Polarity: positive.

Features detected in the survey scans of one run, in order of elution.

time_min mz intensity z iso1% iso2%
15.56 517.459 4.7e1 - - -
15.56 409.357 4.1e1 - - -
15.56 349.289 4.1e1 - - -
15.56 427.388 4.0e1 - - -
15.57 582.588 7.8e1 - - -
15.57 341.932 7.2e1 - - -
15.57 612.536 6.3e1 - - -
15.57 589.552 5.1e1 - - -
15.57 581.580 5.0e1 - - -
15.57 291.252 4.6e1 - - -
15.57 407.331 4.2e1 - - -
15.57 393.321 4.0e1 - - -
15.57 185.989 3.1e1 - - -
15.57 353.291 3.0e1 - - -
15.58 525.513 8.3e1 - - -
15.58 423.354 8.2e1 - - -
15.58 610.617 8.2e1 - - -
15.58 662.666 6.5e1 - - -
15.58 486.394 4.9e1 - - -
15.58 453.796 3.8e1 - - -
15.58 583.492 3.2e1 - - -
15.58 523.506 9.1e1 - - -
15.58 642.561 8.6e1 - - -
15.58 615.503 7.7e1 - - -
15.58 146.982 6.5e1 - - -
15.58 453.412 6.4e1 - - -
15.58 605.580 6.4e1 - - -
15.58 501.402 5.5e1 - - -
15.58 159.971 5.0e1 - - -
15.58 637.643 4.6e1 - - -
15.58 555.452 4.5e1 - - -
15.58 377.315 3.9e1 - - -
15.58 649.645 3.9e1 - - -
15.58 623.638 3.5e1 - - -
15.59 519.468 7.7e1 - - -
15.59 464.425 7.2e1 - - -
15.59 616.584 6.9e1 - - -
15.59 650.669 5.4e1 - - -
15.59 644.627 4.9e1 - - -
15.59 617.577 4.4e1 - - -
15.59 282.279 4.1e1 - - -
15.59 635.637 3.9e1 - - -
15.59 371.276 3.7e1 - - -
15.59 573.527 3.6e1 - - -
15.59 299.895 3.5e1 - - -
15.60 556.460 1.0e2 - - -
15.60 596.612 8.6e1 1 56 -
15.60 632.615 8.6e1 - - -
15.60 465.403 7.6e1 - - -
15.60 158.964 6.4e1 - - -
15.60 513.421 5.8e1 - - -
15.60 449.384 5.5e1 - - -
15.60 415.308 4.8e1 - - -
15.60 654.593 4.6e1 - - -
15.60 647.623 4.3e1 - - -
15.60 397.346 4.3e1 - - -
15.60 174.959 4.1e1 - - -
15.60 747.567 3.7e1 - - -
15.60 446.364 3.5e1 - - -
15.60 677.676 3.3e1 - - -
15.61 493.452 7.5e1 - - -
15.61 513.528 4.8e1 - - -
15.61 460.385 4.1e1 - - -
15.61 354.933 3.2e1 - - -
15.62 624.645 6.7e1 1 63 -
15.62 516.444 6.4e1 - - -
15.62 477.410 6.4e1 - - -
15.62 457.343 4.7e1 - - -
15.62 678.687 4.1e1 - - -
15.62 156.991 3.9e1 - - -
15.62 472.484 3.7e1 - - -
15.63 424.367 1.0e2 - - -
15.63 521.485 8.1e1 - - -
15.63 644.608 7.0e1 - - -
15.63 541.551 5.8e1 - - -
15.63 486.496 4.1e1 - - -
15.63 630.467 3.4e1 - - -
15.64 563.542 7.1e1 - - -
15.64 514.536 4.1e1 - - -
15.64 617.588 4.0e1 - - -
15.64 542.569 4.0e1 - - -
15.64 747.567 3.7e1 - - -
15.64 600.518 1.1e2 - - -
15.64 341.927 7.6e1 - - -
15.64 488.409 6.8e1 - - -
15.64 450.407 5.8e1 - - -
15.64 471.366 4.1e1 - - -
15.64 170.986 3.5e1 - - -
15.64 351.272 3.4e1 - - -
15.65 622.632 9.9e1 - - -
15.65 530.469 9.1e1 - - -
15.65 366.319 8.9e1 - - -
15.65 648.645 7.6e1 1 63 -
15.65 659.513 6.5e1 1 63 -
15.65 453.411 6.5e1 - - -
15.65 515.435 5.2e1 - - -
15.65 425.372 5.1e1 - - -
15.65 672.653 4.3e1 - - -
15.65 462.408 4.3e1 - - -
15.65 692.688 4.3e1 - - -
